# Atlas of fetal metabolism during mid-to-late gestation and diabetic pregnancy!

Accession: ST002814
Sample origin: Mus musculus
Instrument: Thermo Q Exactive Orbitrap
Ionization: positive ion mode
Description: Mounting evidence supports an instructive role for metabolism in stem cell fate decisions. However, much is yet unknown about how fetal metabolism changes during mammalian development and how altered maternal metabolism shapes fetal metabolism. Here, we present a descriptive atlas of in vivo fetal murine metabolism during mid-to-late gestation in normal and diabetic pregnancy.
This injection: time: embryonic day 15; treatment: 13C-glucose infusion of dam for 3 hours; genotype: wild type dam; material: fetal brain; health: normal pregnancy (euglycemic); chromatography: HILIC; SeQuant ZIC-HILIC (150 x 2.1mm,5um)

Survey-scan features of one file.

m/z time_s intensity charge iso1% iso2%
171.1720 700 5.3e3 - - -
372.2148 704 1.3e5 1 14 -
523.9962 704 8.8e4 1 14 -
183.1099 704 7.8e4 - - -
212.1260 704 5.7e4 - - -
205.0919 704 3.3e4 - - -
162.1251 704 3.1e4 - - -
563.9755 704 2.1e4 - - -
562.9921 704 1.2e4 - - -
281.0862 704 1.2e4 - - -
586.9922 704 1.2e4 - - -
205.1178 704 1.0e4 - - -
254.1603 704 9.7e3 - - -
581.0025 704 9.4e3 - - -
164.1277 704 8.8e3 - - -
375.9363 704 7.5e3 - - -
165.0701 704 7.4e3 - - -
152.0702 704 6.5e3 - - -
214.1793 704 5.8e3 - - -
288.2521 704 5.3e3 - - -
161.1211 707 3.6e4 - - -
161.1224 707 3.3e4 - - -
161.0752 707 2.1e4 - - -
243.1570 707 2.0e4 - - -
188.1388 707 1.6e4 - - -
161.1001 707 1.2e4 - - -
585.9575 707 9.6e3 - - -
274.9929 707 6.3e3 - - -
231.1429 707 6.2e3 - - -
153.0906 707 5.0e3 - - -
161.1516 711 2.6e4 - - -
161.1072 711 2.5e4 - - -
217.9493 711 1.7e4 - - -
154.0858 711 7.0e3 - - -
322.9089 711 6.6e3 - - -
271.2257 711 5.5e3 - - -
164.9296 714 3.8e4 - - -
162.9286 714 1.8e4 - - -
223.9536 714 1.6e4 - - -
319.1598 714 1.3e4 - - -
400.8858 714 8.6e3 - - -
171.1200 714 5.2e3 - - -
118.0906 714 5.0e3 - - -
122.0062 718 2.9e4 - - -
144.9270 718 2.8e4 - - -
207.1333 718 1.6e4 - - -
160.1076 718 1.6e4 - - -
239.9315 718 1.0e4 - - -
487.2113 718 8.8e3 - - -
188.9572 718 6.8e3 - - -
166.9744 718 6.4e3 - - -
202.1434 718 6.3e3 - - -
167.1062 718 6.2e3 - - -
143.0481 718 6.1e3 - - -
78.9561 718 4.7e3 - - -
318.9380 718 4.7e3 - - -
325.1592 721 8.8e4 1 11 -
261.1200 721 3.7e4 - - -
120.9721 721 2.7e4 - - -
186.9436 721 2.4e4 - - -
168.9455 721 2.2e4 - - -
256.0581 721 2.2e4 - - -
347.1409 721 1.9e4 - - -
202.9211 721 1.7e4 - - -
354.0344 721 1.1e4 - - -
198.0004 721 9.6e3 - - -
226.9356 721 9.0e3 - - -
351.9360 721 8.9e3 - - -
222.9201 721 8.5e3 - - -
396.9144 721 7.4e3 - - -
335.1564 721 6.6e3 - - -
313.9822 721 6.0e3 - - -
261.1906 721 5.9e3 - - -
251.9772 721 5.9e3 - - -
218.8947 721 4.2e3 - - -
193.0942 724 5.8e4 1 8 -
128.9533 724 5.5e4 - - -
209.0683 724 3.1e4 - - -
203.9552 724 1.7e4 - - -
163.0323 724 1.6e4 - - -
274.0559 724 1.3e4 - - -
203.1498 724 1.3e4 - - -
203.0521 724 1.3e4 - - -
242.9985 724 1.3e4 - - -
162.9065 724 1.1e4 - - -
297.9594 724 1.1e4 - - -
277.0938 724 9.9e3 - - -
242.9062 724 8.1e3 - - -
136.9495 724 6.9e3 - - -
184.9196 724 6.1e3 - - -
346.9804 724 5.9e3 - - -
275.0899 728 1.6e4 - - -
202.0680 728 9.4e3 - - -
219.9824 728 9.0e3 - - -
212.0327 728 8.8e3 - - -
96.9575 728 8.2e3 - - -
197.0080 728 7.2e3 - - -
391.9591 728 6.8e3 - - -
183.9742 728 6.1e3 - - -
374.9019 728 5.6e3 - - -
215.0759 728 4.8e3 - - -
405.1979 731 1.1e4 - - -
216.0658 731 1.0e4 - - -
147.1680 731 8.0e3 - - -
198.0065 731 5.3e3 - - -
84.0808 735 2.9e4 - - -
147.1307 738 1.7e5 1 11 -
250.0500 738 1.0e5 - - -
185.0681 738 6.1e4 - - -
209.0742 738 4.9e4 - - -
251.1341 738 4.7e4 - - -
231.0684 738 3.8e4 - - -
267.1118 738 3.8e4 - - -
210.1079 738 3.4e4 - - -
147.1239 738 3.1e4 - - -
267.0707 738 2.9e4 - - -
289.0525 738 2.7e4 - - -
147.0861 738 2.4e4 - - -
266.0776 738 2.4e4 - - -
363.0451 738 2.1e4 - - -
207.0503 738 1.9e4 - - -
445.1629 738 7.4e3 - - -
118.1204 738 7.0e3 - - -
252.0479 738 6.4e3 - - -
212.0142 742 9.1e4 - - -
315.1989 742 6.0e4 - - -
147.1364 742 5.1e4 - - -
337.1808 742 4.3e4 - - -
315.1865 742 4.2e4 - - -
317.2171 742 4.1e4 - - -
212.1372 742 3.2e4 - - -
226.0854 742 3.1e4 - - -
340.1886 742 3.0e4 - - -
423.1811 742 2.5e4 - - -
207.0913 742 1.8e4 - - -
285.0682 742 1.3e4 - - -
218.1380 742 9.7e3 - - -
147.1062 745 1.8e5 - - -
147.1074 745 1.6e5 - - -
147.1610 745 1.5e5 1 9 -
147.1172 745 1.0e5 - - -
147.1045 745 6.1e4 - - -
147.0894 745 5.8e4 - - -
512.1456 745 5.5e4 - - -
147.1027 745 4.5e4 - - -
260.1708 745 3.9e4 - - -
506.1274 745 3.6e4 - - -
154.0438 745 3.5e4 - - -
204.1338 745 3.4e4 - - -
385.2431 745 3.4e4 - - -
212.0777 745 2.6e4 - - -
636.2540 745 1.7e4 - - -
306.0806 745 1.5e4 - - -
225.0894 745 1.5e4 - - -
490.1635 748 1.6e5 1 19 -
191.1020 748 1.5e5 1 12 -
212.0859 748 1.1e5 - - -
84.0812 748 1.1e5 - - -
152.0468 748 1.0e5 - - -
212.1251 748 9.4e4 - - -
212.1736 748 9.3e4 - - -
129.1020 748 7.7e4 1 17 -
262.0495 748 1.8e4 - - -
112.0757 748 1.7e4 - - -
422.0341 748 1.4e4 - - -
166.0492 748 1.3e4 - - -
468.2420 748 1.1e4 - - -
463.0939 748 1.0e4 - - -
212.0610 751 1.7e5 1 6 -
194.0441 751 1.2e5 - - -
986.1938 751 9.3e4 1 43 -
213.0936 751 9.2e4 - - -
212.1768 751 8.8e4 - - -
212.0103 751 8.4e4 - - -
286.0546 751 8.2e4 1 20 -
258.0599 751 8.0e4 - - -
533.1626 751 6.8e4 1 22 -
679.2674 751 6.3e4 - - -
276.1947 751 4.9e4 1 22 -
981.2393 751 3.9e4 - - -
643.1435 751 3.8e4 - - -
130.0492 751 3.6e4 - - -
492.1383 751 3.2e4 - - -
147.1004 751 3.1e4 - - -
216.6310 751 2.8e4 - - -
80.5181 751 2.8e4 - - -
147.1275 751 2.8e4 - - -
129.0171 751 2.8e4 - - -
102.0551 751 2.7e4 - - -
546.1571 751 2.4e4 - - -
490.1495 751 2.3e4 1 46 -
703.0774 751 2.3e4 - - -
73.3518 751 2.2e4 - - -
240.0492 751 2.1e4 - - -
176.0335 751 2.0e4 - - -
130.0699 751 1.9e4 - - -
215.1020 751 1.8e4 - - -
198.1229 751 1.6e4 - - -
343.9885 751 1.5e4 - - -
84.0439 751 1.3e4 - - -
